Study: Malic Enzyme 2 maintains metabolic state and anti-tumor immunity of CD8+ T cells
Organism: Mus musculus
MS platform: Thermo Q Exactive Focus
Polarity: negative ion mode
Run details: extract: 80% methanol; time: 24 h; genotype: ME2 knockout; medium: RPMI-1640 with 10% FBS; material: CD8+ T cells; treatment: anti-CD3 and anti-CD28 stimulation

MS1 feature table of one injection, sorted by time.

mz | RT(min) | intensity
115.040 | 20.61 | 8.1e5
75.009 | 20.64 | 7.7e5
176.984 | 20.64 | 5.2e5
103.040 | 20.64 | 1.4e5
174.993 | 20.73 | 1.9e6
171.103 | 20.73 | 6.4e5
176.984 | 20.75 | 5.4e5
179.038 | 20.75 | 2.5e5
83.025 | 20.76 | 1.1e6
98.025 | 20.76 | 6.5e5
106.041 | 20.76 | 5.0e5
129.056 | 20.76 | 4.3e5
76.970 | 20.78 | 1.3e6
216.999 | 20.79 | 2.8e5
171.139 | 20.82 | 7.0e5
76.970 | 20.84 | 1.4e6
196.995 | 20.86 | 1.2e6
73.030 | 20.86 | 5.3e5
121.030 | 20.87 | 9.8e5
138.020 | 20.87 | 3.9e5
176.936 | 20.90 | 8.3e5
76.970 | 20.92 | 1.4e6
154.948 | 20.92 | 1.3e6
176.984 | 20.92 | 6.6e5
171.103 | 20.92 | 5.7e5
171.139 | 20.93 | 7.0e5
154.948 | 20.95 | 1.3e6
174.993 | 20.98 | 1.8e6
683.269 | 20.98 | 4.3e5
194.982 | 20.98 | 1.4e5
121.030 | 21.01 | 1.0e6
155.002 | 21.01 | 8.1e5
138.020 | 21.01 | 4.1e5
178.984 | 21.02 | 2.0e5
73.030 | 21.05 | 5.0e5
83.025 | 21.07 | 1.1e6
75.009 | 21.08 | 1.0e6
78.959 | 21.08 | 5.2e5
96.970 | 21.11 | 1.2e6
171.103 | 21.11 | 6.0e5
113.036 | 21.11 | 1.4e5
121.030 | 21.13 | 9.4e5
171.139 | 21.14 | 7.5e5
76.970 | 21.16 | 1.4e6
78.959 | 21.17 | 5.3e5
178.984 | 21.17 | 1.8e5
154.948 | 21.19 | 1.4e6
166.984 | 21.19 | 5.2e5
129.056 | 21.19 | 4.2e5
202.988 | 21.20 | 8.3e5
85.004 | 21.20 | 4.8e5
107.025 | 21.20 | 1.7e5
115.040 | 21.23 | 8.2e5
179.038 | 21.28 | 2.6e5
76.970 | 21.30 | 1.4e6
155.002 | 21.30 | 8.1e5
115.040 | 21.30 | 7.4e5
176.984 | 21.30 | 5.8e5
96.970 | 21.31 | 1.1e6
98.025 | 21.33 | 6.4e5
75.009 | 21.37 | 1.1e6
83.025 | 21.39 | 1.0e6
121.030 | 21.39 | 9.6e5
73.030 | 21.39 | 5.6e5
78.959 | 21.39 | 4.9e5
95.980 | 21.39 | 4.0e5
76.970 | 21.42 | 1.4e6
115.040 | 21.42 | 8.2e5
138.020 | 21.43 | 4.5e5
171.103 | 21.45 | 5.5e5
112.986 | 21.45 | 3.3e5
171.139 | 21.46 | 7.5e5
78.959 | 21.48 | 4.6e5
73.030 | 21.49 | 5.2e5
75.009 | 21.51 | 1.4e6
85.004 | 21.51 | 6.7e5
72.993 | 21.51 | 3.8e5
174.993 | 21.54 | 1.4e6
155.002 | 21.55 | 8.4e5
176.984 | 21.55 | 5.4e5
115.040 | 21.58 | 8.2e5
171.103 | 21.60 | 6.3e5
119.017 | 21.62 | 2.2e6
76.970 | 21.62 | 1.5e6
73.030 | 21.62 | 5.3e5
121.030 | 21.63 | 9.9e5
178.984 | 21.63 | 1.9e5
83.025 | 21.65 | 1.1e6
75.009 | 21.66 | 1.3e6
155.002 | 21.69 | 8.0e5
178.984 | 21.69 | 1.9e5
115.040 | 21.72 | 8.1e5
154.948 | 21.74 | 1.5e6
129.056 | 21.75 | 4.5e5
194.906 | 21.75 | 1.5e5
75.009 | 21.77 | 9.1e5
146.966 | 21.78 | 4.5e5
96.970 | 21.80 | 9.7e5
115.040 | 21.80 | 7.8e5
75.009 | 21.81 | 1.2e6
98.025 | 21.81 | 8.0e5
171.139 | 21.81 | 7.5e5
76.970 | 21.83 | 1.5e6
155.002 | 21.83 | 8.9e5
154.948 | 21.84 | 1.8e6
171.103 | 21.84 | 6.0e5
176.984 | 21.84 | 5.7e5
202.027 | 21.84 | 3.1e5
194.940 | 21.89 | 1.4e5
171.103 | 21.92 | 5.5e5
143.072 | 21.92 | 2.3e5
75.009 | 21.95 | 1.4e6
115.040 | 21.97 | 8.0e5
202.988 | 21.97 | 5.5e5
76.970 | 21.98 | 1.5e6
155.002 | 22.03 | 8.6e5
121.030 | 22.06 | 1.0e6
98.025 | 22.06 | 8.8e5
171.103 | 22.06 | 5.1e5
173.958 | 22.09 | 5.1e5
96.978 | 22.09 | 2.8e5
155.002 | 22.10 | 9.4e5
73.030 | 22.12 | 5.0e5
72.993 | 22.12 | 4.7e5
75.009 | 22.13 | 1.4e6
178.984 | 22.13 | 2.2e5
115.040 | 22.15 | 8.2e5
101.025 | 22.15 | 2.9e5
202.027 | 22.18 | 2.5e5
83.025 | 22.21 | 1.0e6
98.025 | 22.21 | 8.4e5
92.026 | 22.21 | 2.2e5
108.020 | 22.21 | 2.1e5
185.119 | 22.21 | 1.6e5
84.009 | 22.21 | 1.4e5
155.002 | 22.22 | 9.4e5
96.970 | 22.22 | 9.0e5
73.030 | 22.22 | 5.3e5
179.038 | 22.22 | 2.8e5
202.988 | 22.25 | 5.4e5
166.984 | 22.27 | 6.1e5
76.970 | 22.29 | 1.7e6
176.984 | 22.32 | 5.4e5
194.940 | 22.32 | 1.5e5
76.970 | 22.33 | 1.5e6
173.958 | 22.35 | 5.4e5
73.030 | 22.36 | 4.6e5
178.984 | 22.38 | 2.3e5
202.027 | 22.38 | 2.0e5
96.970 | 22.39 | 8.4e5
166.984 | 22.39 | 5.3e5
98.025 | 22.41 | 8.7e5
196.995 | 22.42 | 1.6e6
121.030 | 22.42 | 9.4e5
194.940 | 22.42 | 1.7e5
115.040 | 22.45 | 6.8e5
174.955 | 22.45 | 3.8e5
176.984 | 22.47 | 6.0e5
96.960 | 22.47 | 1.9e5
179.038 | 22.48 | 2.5e5
76.970 | 22.50 | 1.6e6
115.040 | 22.50 | 8.4e5
73.030 | 22.50 | 4.8e5
155.002 | 22.51 | 9.9e5
166.984 | 22.51 | 5.5e5
96.970 | 22.53 | 8.2e5
78.959 | 22.53 | 4.0e5
121.030 | 22.54 | 9.9e5
73.030 | 22.57 | 5.0e5
98.025 | 22.59 | 9.1e5
85.004 | 22.59 | 6.6e5
155.002 | 22.64 | 9.5e5
176.984 | 22.64 | 5.7e5
270.926 | 22.64 | 1.6e5
103.040 | 22.64 | 1.5e5
115.040 | 22.65 | 7.5e5
76.970 | 22.70 | 1.6e6
73.030 | 22.70 | 5.2e5
155.947 | 22.71 | 2.5e5
154.948 | 22.73 | 1.9e6
115.040 | 22.73 | 8.1e5
96.970 | 22.73 | 7.9e5
179.038 | 22.73 | 3.2e5
120.021 | 22.73 | 1.4e5
173.958 | 22.74 | 6.4e5
166.984 | 22.74 | 6.1e5
178.984 | 22.74 | 2.4e5
194.940 | 22.76 | 1.9e5
73.030 | 22.77 | 5.3e5
76.970 | 22.80 | 1.7e6
98.025 | 22.80 | 8.2e5
171.139 | 22.80 | 7.5e5
154.948 | 22.82 | 1.9e6
115.040 | 22.82 | 7.9e5
132.982 | 22.82 | 2.1e5
202.027 | 22.83 | 1.5e5
75.009 | 22.86 | 1.5e6
98.025 | 22.86 | 9.3e5
85.004 | 22.86 | 7.4e5
155.002 | 22.89 | 8.8e5
171.103 | 22.89 | 6.2e5
166.984 | 22.96 | 6.2e5
73.030 | 22.96 | 5.3e5
75.009 | 22.97 | 1.3e6
121.030 | 22.97 | 9.8e5
83.025 | 23.05 | 1.0e6
85.005 | 23.05 | 6.6e5
155.002 | 23.06 | 1.0e6
96.970 | 23.06 | 7.9e5
154.948 | 23.08 | 2.0e6
196.995 | 23.08 | 1.7e6
202.988 | 23.08 | 4.6e5
178.984 | 23.08 | 2.6e5
194.940 | 23.08 | 2.0e5
166.984 | 23.09 | 6.0e5
98.025 | 23.17 | 8.2e5
117.020 | 23.17 | 2.0e5
76.970 | 23.18 | 1.7e6
115.040 | 23.18 | 8.3e5
146.966 | 23.18 | 5.6e5
155.002 | 23.23 | 9.6e5
76.970 | 23.27 | 1.6e6
96.970 | 23.27 | 7.4e5
98.025 | 23.27 | 7.1e5
115.040 | 23.32 | 7.8e5
176.984 | 23.35 | 6.7e5
194.940 | 23.35 | 1.8e5
202.027 | 23.35 | 1.6e5
155.002 | 23.38 | 9.5e5
73.030 | 23.38 | 5.0e5
196.995 | 23.40 | 1.7e6
76.970 | 23.40 | 1.6e6
115.040 | 23.41 | 7.9e5
143.108 | 23.43 | 3.8e5
121.030 | 23.44 | 9.6e5
75.009 | 23.46 | 1.5e6
98.025 | 23.46 | 9.2e5
73.030 | 23.46 | 4.9e5
171.139 | 23.47 | 7.7e5
115.040 | 23.50 | 8.6e5
73.030 | 23.50 | 4.4e5
179.038 | 23.52 | 2.9e5
174.947 | 23.52 | 1.6e5
166.984 | 23.53 | 6.0e5
171.103 | 23.53 | 5.6e5
138.020 | 23.53 | 4.6e5
95.980 | 23.55 | 4.5e5
121.030 | 23.58 | 9.6e5
155.002 | 23.61 | 9.7e5
115.040 | 23.61 | 8.3e5
73.030 | 23.61 | 5.1e5
157.087 | 23.61 | 3.5e5
176.984 | 23.62 | 6.3e5
72.993 | 23.62 | 4.6e5
146.966 | 23.67 | 5.7e5
166.984 | 23.69 | 6.4e5
194.940 | 23.69 | 1.9e5
154.948 | 23.70 | 2.2e6
196.995 | 23.72 | 1.7e6
155.002 | 23.72 | 1.0e6
202.027 | 23.73 | 1.4e5
157.124 | 23.76 | 4.2e5
176.984 | 23.81 | 7.5e5
146.966 | 23.81 | 5.6e5
174.956 | 23.81 | 3.4e5
178.984 | 23.81 | 2.5e5
121.030 | 23.82 | 9.8e5
96.970 | 23.82 | 6.8e5
76.970 | 23.88 | 1.7e6
171.139 | 23.88 | 7.6e5
179.038 | 23.88 | 3.2e5
178.984 | 23.88 | 2.6e5
194.940 | 23.88 | 1.9e5
75.009 | 23.90 | 1.5e6
83.025 | 23.90 | 1.0e6
85.004 | 23.90 | 7.8e5
98.025 | 23.90 | 7.7e5
72.993 | 23.90 | 4.2e5
157.124 | 23.90 | 3.7e5
138.020 | 23.91 | 4.4e5
173.958 | 23.98 | 5.4e5
73.030 | 24.01 | 5.1e5
154.948 | 24.04 | 2.1e6
76.970 | 24.04 | 1.7e6
75.009 | 24.04 | 1.1e6
146.966 | 24.04 | 5.9e5
173.958 | 24.04 | 5.6e5
75.009 | 24.07 | 1.7e6
83.025 | 24.07 | 1.0e6
171.139 | 24.10 | 7.9e5
202.027 | 24.10 | 1.3e5
171.139 | 24.17 | 7.1e5
202.988 | 24.17 | 4.6e5
76.970 | 24.19 | 1.6e6
179.038 | 24.19 | 3.0e5
98.025 | 24.22 | 8.4e5
76.970 | 24.23 | 1.4e6
96.970 | 24.27 | 5.7e5
76.970 | 24.28 | 1.7e6
73.030 | 24.28 | 5.0e5
138.020 | 24.28 | 4.0e5
157.124 | 24.28 | 3.8e5
146.966 | 24.30 | 5.8e5
143.108 | 24.33 | 3.0e5
75.009 | 24.34 | 1.4e6
121.030 | 24.36 | 9.5e5
96.970 | 24.37 | 5.6e5
103.040 | 24.37 | 1.5e5
72.993 | 24.45 | 4.4e5
196.995 | 24.48 | 1.8e6
94.980 | 24.51 | 2.1e5
155.002 | 24.55 | 1.1e6
115.040 | 24.55 | 8.7e5
98.025 | 24.57 | 9.9e5
85.004 | 24.57 | 7.5e5
73.030 | 24.57 | 5.4e5
72.993 | 24.57 | 4.3e5
83.025 | 24.58 | 1.1e6
173.958 | 24.60 | 5.6e5
76.970 | 24.63 | 1.6e6
155.002 | 24.63 | 9.8e5
179.038 | 24.63 | 3.2e5
115.040 | 24.66 | 8.1e5
171.103 | 24.66 | 6.1e5
166.984 | 24.66 | 5.6e5
73.030 | 24.72 | 4.7e5
75.009 | 24.75 | 1.6e6
129.056 | 24.75 | 4.6e5
154.948 | 24.78 | 1.9e6
76.970 | 24.78 | 1.8e6
176.984 | 24.78 | 7.9e5
228.932 | 24.78 | 1.8e5
166.984 | 24.81 | 6.0e5
103.040 | 24.83 | 1.7e5
142.020 | 24.84 | 3.1e5
146.966 | 24.86 | 6.2e5
154.948 | 24.87 | 2.2e6
73.030 | 24.90 | 5.0e5
115.040 | 24.92 | 8.1e5
146.966 | 24.92 | 7.6e5
98.025 | 24.93 | 1.0e6
83.025 | 24.95 | 1.1e6
179.038 | 24.96 | 3.2e5
72.993 | 24.98 | 6.3e5
111.020 | 24.98 | 2.7e5
75.009 | 25.00 | 1.9e6
121.030 | 25.00 | 1.3e6
98.025 | 25.00 | 1.2e6
173.958 | 25.00 | 1.2e6
85.004 | 25.00 | 1.1e6
108.021 | 25.00 | 3.6e5
86.025 | 25.00 | 3.1e5
74.025 | 25.00 | 2.6e5
96.009 | 25.00 | 2.6e5
100.004 | 25.00 | 2.5e5
99.020 | 25.00 | 2.3e5
125.036 | 25.00 | 2.1e5
114.020 | 25.00 | 2.0e5
84.009 | 25.00 | 1.6e5
355.979 | 25.00 | 1.5e5
90.020 | 25.00 | 1.5e5
88.004 | 25.00 | 1.5e5
112.004 | 25.00 | 1.4e5
114.936 | 25.01 | 3.5e5
391.909 | 25.01 | 1.5e5
164.072 | 25.03 | 1.5e5
176.936 | 25.04 | 6.8e5
200.961 | 25.04 | 6.2e5
130.088 | 25.04 | 4.2e5
236.928 | 25.04 | 2.4e5
158.951 | 25.04 | 1.4e5
336.899 | 25.06 | 1.2e6
288.890 | 25.06 | 7.5e5
210.932 | 25.06 | 4.6e5
270.879 | 25.06 | 3.9e5
176.907 | 25.06 | 3.0e5
335.903 | 25.06 | 2.9e5
192.902 | 25.06 | 2.8e5
508.814 | 25.06 | 2.7e5
276.932 | 25.06 | 2.5e5
412.826 | 25.06 | 2.5e5
474.844 | 25.06 | 2.3e5
366.868 | 25.06 | 2.0e5
360.936 | 25.06 | 1.9e5
172.963 | 25.06 | 1.9e5
220.147 | 25.06 | 1.7e5
258.922 | 25.06 | 1.6e5
470.829 | 25.06 | 1.5e5
234.929 | 25.06 | 1.4e5
198.955 | 25.06 | 1.4e5
310.903 | 25.07 | 2.2e6
370.870 | 25.07 | 2.1e6
208.935 | 25.07 | 9.9e5
254.884 | 25.07 | 9.0e5
294.889 | 25.07 | 6.1e5
430.837 | 25.07 | 4.6e5
311.902 | 25.07 | 4.5e5
312.900 | 25.07 | 3.5e5
304.928 | 25.07 | 3.3e5
300.969 | 25.07 | 2.6e5
